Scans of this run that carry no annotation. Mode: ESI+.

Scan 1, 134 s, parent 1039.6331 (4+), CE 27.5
<mz>384.615</mz><i>540</i>
<mz>453.793</mz><i>619</i>
<mz>454.936</mz><i>596</i>
<mz>491.421</mz><i>552</i>
<mz>680.373</mz><i>694</i>
<mz>3752.644</mz><i>999</i>

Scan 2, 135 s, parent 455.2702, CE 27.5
<mz>120.081</mz><i>236</i>
<mz>219.175</mz><i>999</i>
<mz>237.106</mz><i>165</i>
<mz>455.274</mz><i>89</i>

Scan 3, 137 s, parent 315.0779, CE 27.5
<mz>63.055</mz><i>8</i>
<mz>91.948</mz><i>23</i>
<mz>91.954</mz><i>20</i>
<mz>146.842</mz><i>10</i>
<mz>182.043</mz><i>93</i>
<mz>216.907</mz><i>11</i>
<mz>257.075</mz><i>39</i>
<mz>264.125</mz><i>11</i>
<mz>315.081</mz><i>999</i>

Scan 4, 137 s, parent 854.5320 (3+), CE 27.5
<mz>177.113</mz><i>920</i>
<mz>247.641</mz><i>307</i>
<mz>259.068</mz><i>312</i>
<mz>287.150</mz><i>390</i>
<mz>298.901</mz><i>302</i>
<mz>307.264</mz><i>766</i>
<mz>309.279</mz><i>999</i>
<mz>501.069</mz><i>359</i>
<mz>503.825</mz><i>384</i>
<mz>507.925</mz><i>402</i>
<mz>760.205</mz><i>517</i>
<mz>1539.016</mz><i>483</i>

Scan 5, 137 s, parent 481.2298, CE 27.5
<mz>91.951</mz><i>562</i>
<mz>104.107</mz><i>400</i>
<mz>146.983</mz><i>703</i>
<mz>184.074</mz><i>682</i>
<mz>481.227</mz><i>999</i>

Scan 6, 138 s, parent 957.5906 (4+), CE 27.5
<mz>274.485</mz><i>260</i>
<mz>287.978</mz><i>240</i>
<mz>301.313</mz><i>289</i>
<mz>307.265</mz><i>383</i>
<mz>309.280</mz><i>569</i>
<mz>407.251</mz><i>317</i>
<mz>455.993</mz><i>251</i>
<mz>459.280</mz><i>278</i>
<mz>490.294</mz><i>443</i>
<mz>531.251</mz><i>798</i>
<mz>590.325</mz><i>999</i>
<mz>593.711</mz><i>310</i>
<mz>772.263</mz><i>294</i>
<mz>1283.396</mz><i>342</i>
<mz>2904.191</mz><i>392</i>

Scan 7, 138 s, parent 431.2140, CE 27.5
<mz>91.950</mz><i>427</i>
<mz>143.866</mz><i>89</i>
<mz>146.982</mz><i>500</i>
<mz>285.243</mz><i>187</i>
<mz>291.971</mz><i>113</i>
<mz>431.219</mz><i>999</i>

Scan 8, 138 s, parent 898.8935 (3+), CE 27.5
<mz>189.446</mz><i>205</i>
<mz>243.123</mz><i>322</i>
<mz>251.717</mz><i>267</i>
<mz>254.030</mz><i>242</i>
<mz>259.603</mz><i>298</i>
<mz>281.874</mz><i>253</i>
<mz>307.264</mz><i>999</i>
<mz>309.280</mz><i>984</i>
<mz>329.139</mz><i>260</i>
<mz>380.327</mz><i>278</i>
<mz>455.246</mz><i>283</i>
<mz>457.623</mz><i>277</i>
<mz>499.054</mz><i>316</i>
<mz>1693.851</mz><i>440</i>

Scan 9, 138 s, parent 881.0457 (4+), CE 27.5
<mz>307.265</mz><i>349</i>
<mz>309.281</mz><i>999</i>
<mz>433.717</mz><i>224</i>
<mz>508.961</mz><i>367</i>
<mz>509.032</mz><i>362</i>
<mz>1155.744</mz><i>290</i>
<mz>1209.914</mz><i>265</i>
<mz>3269.433</mz><i>440</i>

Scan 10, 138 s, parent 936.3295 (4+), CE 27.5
<mz>307.264</mz><i>256</i>
<mz>309.280</mz><i>999</i>
<mz>310.288</mz><i>331</i>
<mz>321.308</mz><i>303</i>
<mz>411.268</mz><i>289</i>
<mz>449.768</mz><i>288</i>
<mz>568.343</mz><i>367</i>
<mz>1026.812</mz><i>332</i>
<mz>1487.094</mz><i>365</i>
<mz>2628.863</mz><i>416</i>
<mz>3071.436</mz><i>460</i>

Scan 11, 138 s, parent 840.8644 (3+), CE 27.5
<mz>177.112</mz><i>507</i>
<mz>183.446</mz><i>100</i>
<mz>186.494</mz><i>133</i>
<mz>227.641</mz><i>126</i>
<mz>252.821</mz><i>159</i>
<mz>283.087</mz><i>147</i>
<mz>283.172</mz><i>146</i>
<mz>307.266</mz><i>176</i>
<mz>309.279</mz><i>999</i>
<mz>310.284</mz><i>270</i>
<mz>384.738</mz><i>138</i>
<mz>717.612</mz><i>211</i>

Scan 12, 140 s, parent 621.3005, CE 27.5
<mz>89.060</mz><i>373</i>
<mz>91.950</mz><i>674</i>
<mz>165.207</mz><i>323</i>
<mz>269.228</mz><i>999</i>
<mz>287.239</mz><i>893</i>
<mz>335.076</mz><i>410</i>
<mz>361.277</mz><i>842</i>
<mz>417.925</mz><i>345</i>
<mz>431.395</mz><i>351</i>
<mz>442.986</mz><i>334</i>

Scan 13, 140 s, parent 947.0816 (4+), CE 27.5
<mz>261.805</mz><i>215</i>
<mz>307.264</mz><i>395</i>
<mz>309.280</mz><i>999</i>
<mz>327.198</mz><i>265</i>
<mz>348.654</mz><i>288</i>
<mz>1031.057</mz><i>338</i>
<mz>1385.686</mz><i>314</i>
<mz>1409.840</mz><i>296</i>
<mz>1507.187</mz><i>321</i>
<mz>3556.603</mz><i>364</i>

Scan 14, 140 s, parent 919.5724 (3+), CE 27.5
<mz>281.248</mz><i>999</i>
<mz>283.262</mz><i>417</i>
<mz>309.280</mz><i>522</i>
<mz>417.437</mz><i>272</i>
<mz>982.954</mz><i>317</i>
<mz>1829.305</mz><i>370</i>
<mz>2754.663</mz><i>420</i>

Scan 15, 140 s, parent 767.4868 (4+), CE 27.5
<mz>274.865</mz><i>110</i>
<mz>307.263</mz><i>186</i>
<mz>309.280</mz><i>999</i>
<mz>310.281</mz><i>165</i>
<mz>327.202</mz><i>158</i>
<mz>353.729</mz><i>182</i>
<mz>445.054</mz><i>150</i>
<mz>471.624</mz><i>147</i>
<mz>882.292</mz><i>191</i>
<mz>1078.116</mz><i>188</i>
<mz>1138.957</mz><i>188</i>
<mz>1390.066</mz><i>170</i>
<mz>1597.476</mz><i>197</i>
<mz>1920.838</mz><i>219</i>

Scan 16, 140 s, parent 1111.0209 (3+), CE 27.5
<mz>240.733</mz><i>511</i>
<mz>309.281</mz><i>920</i>
<mz>418.685</mz><i>704</i>
<mz>471.236</mz><i>652</i>
<mz>2113.038</mz><i>999</i>

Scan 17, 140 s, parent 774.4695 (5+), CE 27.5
<mz>283.266</mz><i>312</i>
<mz>309.281</mz><i>999</i>
<mz>398.028</mz><i>321</i>
<mz>415.711</mz><i>277</i>
<mz>515.536</mz><i>298</i>
<mz>518.155</mz><i>330</i>
<mz>602.083</mz><i>331</i>
<mz>608.382</mz><i>317</i>
<mz>613.687</mz><i>323</i>
<mz>830.152</mz><i>350</i>

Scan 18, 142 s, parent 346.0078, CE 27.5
<mz>87.000</mz><i>270</i>
<mz>89.080</mz><i>250</i>
<mz>91.952</mz><i>437</i>
<mz>115.124</mz><i>427</i>
<mz>302.032</mz><i>999</i>
<mz>327.765</mz><i>312</i>

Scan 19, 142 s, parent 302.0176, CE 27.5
<mz>63.062</mz><i>185</i>
<mz>112.100</mz><i>999</i>
<mz>204.797</mz><i>296</i>
<mz>217.028</mz><i>278</i>

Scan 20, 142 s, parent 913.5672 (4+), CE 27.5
<mz>283.176</mz><i>160</i>
<mz>307.263</mz><i>286</i>
<mz>308.269</mz><i>99</i>
<mz>309.281</mz><i>391</i>
<mz>325.727</mz><i>78</i>
<mz>354.421</mz><i>73</i>
<mz>415.257</mz><i>142</i>
<mz>550.334</mz><i>190</i>
<mz>568.341</mz><i>999</i>
<mz>577.160</mz><i>84</i>
<mz>802.862</mz><i>96</i>

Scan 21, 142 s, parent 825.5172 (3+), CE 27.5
<mz>169.690</mz><i>161</i>
<mz>172.850</mz><i>206</i>
<mz>177.112</mz><i>969</i>
<mz>178.436</mz><i>178</i>
<mz>180.804</mz><i>212</i>
<mz>187.357</mz><i>185</i>
<mz>190.522</mz><i>258</i>
<mz>196.703</mz><i>223</i>
<mz>282.254</mz><i>216</i>
<mz>283.179</mz><i>277</i>
<mz>287.455</mz><i>217</i>
<mz>307.263</mz><i>504</i>
<mz>309.280</mz><i>999</i>
<mz>327.205</mz><i>245</i>
<mz>436.082</mz><i>279</i>
<mz>1628.398</mz><i>371</i>
<mz>2142.173</mz><i>455</i>

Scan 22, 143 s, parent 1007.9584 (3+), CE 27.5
<mz>222.804</mz><i>407</i>
<mz>260.048</mz><i>428</i>
<mz>261.133</mz><i>411</i>
<mz>309.280</mz><i>999</i>
<mz>344.033</mz><i>474</i>
<mz>627.409</mz><i>538</i>
<mz>721.810</mz><i>681</i>
<mz>1473.694</mz><i>597</i>
<mz>2467.510</mz><i>657</i>

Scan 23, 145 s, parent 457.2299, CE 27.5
<mz>55.923</mz><i>114</i>
<mz>68.938</mz><i>125</i>
<mz>91.949</mz><i>169</i>
<mz>91.954</mz><i>274</i>
<mz>146.982</mz><i>770</i>
<mz>311.258</mz><i>472</i>
<mz>401.455</mz><i>147</i>
<mz>419.019</mz><i>150</i>
<mz>444.519</mz><i>177</i>
<mz>457.235</mz><i>999</i>

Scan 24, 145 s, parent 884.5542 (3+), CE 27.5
<mz>225.112</mz><i>114</i>
<mz>239.150</mz><i>147</i>
<mz>246.428</mz><i>136</i>
<mz>265.165</mz><i>147</i>
<mz>281.249</mz><i>208</i>
<mz>283.176</mz><i>174</i>
<mz>307.263</mz><i>789</i>
<mz>308.268</mz><i>144</i>
<mz>309.279</mz><i>999</i>
<mz>310.282</mz><i>250</i>
<mz>327.202</mz><i>248</i>
<mz>371.231</mz><i>194</i>
<mz>419.229</mz><i>159</i>
<mz>568.339</mz><i>161</i>
<mz>648.417</mz><i>140</i>
<mz>914.722</mz><i>139</i>
<mz>979.270</mz><i>145</i>
<mz>1327.070</mz><i>200</i>

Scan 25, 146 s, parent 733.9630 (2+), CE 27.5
<mz>111.044</mz><i>99</i>
<mz>113.061</mz><i>111</i>
<mz>122.967</mz><i>85</i>
<mz>133.086</mz><i>999</i>
<mz>136.043</mz><i>107</i>
<mz>137.060</mz><i>90</i>
<mz>155.071</mz><i>118</i>
<mz>159.834</mz><i>83</i>
<mz>177.113</mz><i>215</i>
<mz>237.438</mz><i>87</i>
<mz>249.513</mz><i>94</i>
<mz>307.265</mz><i>132</i>
<mz>309.280</mz><i>395</i>
<mz>720.322</mz><i>97</i>
<mz>1121.983</mz><i>112</i>

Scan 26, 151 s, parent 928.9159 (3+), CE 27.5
<mz>221.138</mz><i>127</i>
<mz>274.222</mz><i>112</i>
<mz>307.264</mz><i>684</i>
<mz>308.269</mz><i>151</i>
<mz>309.280</mz><i>999</i>
<mz>310.283</mz><i>232</i>
<mz>345.329</mz><i>102</i>
<mz>419.231</mz><i>138</i>
<mz>426.701</mz><i>125</i>
<mz>459.286</mz><i>130</i>
<mz>561.718</mz><i>169</i>
<mz>722.335</mz><i>158</i>
<mz>864.795</mz><i>134</i>
<mz>1194.984</mz><i>159</i>
<mz>1212.409</mz><i>163</i>
<mz>1215.956</mz><i>151</i>
<mz>2265.521</mz><i>198</i>
<mz>2343.987</mz><i>174</i>

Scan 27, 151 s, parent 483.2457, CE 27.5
<mz>104.108</mz><i>43</i>
<mz>146.982</mz><i>203</i>
<mz>184.074</mz><i>999</i>
<mz>185.077</mz><i>270</i>
<mz>337.275</mz><i>85</i>
<mz>483.252</mz><i>49</i>

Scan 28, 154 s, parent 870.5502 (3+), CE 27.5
<mz>181.086</mz><i>41</i>
<mz>195.123</mz><i>53</i>
<mz>221.138</mz><i>60</i>
<mz>239.149</mz><i>102</i>
<mz>243.124</mz><i>65</i>
<mz>283.175</mz><i>147</i>
<mz>307.265</mz><i>235</i>
<mz>308.267</mz><i>91</i>
<mz>309.280</mz><i>999</i>
<mz>310.282</mz><i>209</i>
<mz>327.200</mz><i>138</i>
<mz>331.175</mz><i>66</i>
<mz>371.228</mz><i>77</i>
<mz>375.203</mz><i>81</i>
<mz>391.643</mz><i>44</i>
<mz>848.700</mz><i>55</i>
<mz>1071.277</mz><i>56</i>
<mz>1125.256</mz><i>53</i>

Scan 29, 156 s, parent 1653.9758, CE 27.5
<mz>121.251</mz><i>131</i>
<mz>123.454</mz><i>126</i>
<mz>154.609</mz><i>126</i>
<mz>169.706</mz><i>148</i>
<mz>179.166</mz><i>164</i>
<mz>204.536</mz><i>156</i>
<mz>248.950</mz><i>209</i>
<mz>250.051</mz><i>171</i>
<mz>346.870</mz><i>207</i>
<mz>429.826</mz><i>195</i>
<mz>483.253</mz><i>438</i>
<mz>507.249</mz><i>999</i>
<mz>508.252</mz><i>270</i>
<mz>566.324</mz><i>483</i>
<mz>1519.061</mz><i>310</i>

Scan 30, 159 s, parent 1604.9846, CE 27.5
<mz>146.981</mz><i>53</i>
<mz>483.249</mz><i>999</i>
<mz>507.250</mz><i>528</i>
<mz>534.360</mz><i>37</i>
<mz>542.324</mz><i>677</i>
<mz>566.324</mz><i>277</i>
<mz>997.762</mz><i>33</i>

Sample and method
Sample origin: Mus musculus
Mass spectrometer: Thermo Q Exactive Orbitrap
Sample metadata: medium: control diet; material: blood plasma; treatment: dimethyl fumarate; sample source: Plasma; chromatography: Reversed phase; Thermo Acclaim C30 (150 x 2.1mm,3um)
Dataset: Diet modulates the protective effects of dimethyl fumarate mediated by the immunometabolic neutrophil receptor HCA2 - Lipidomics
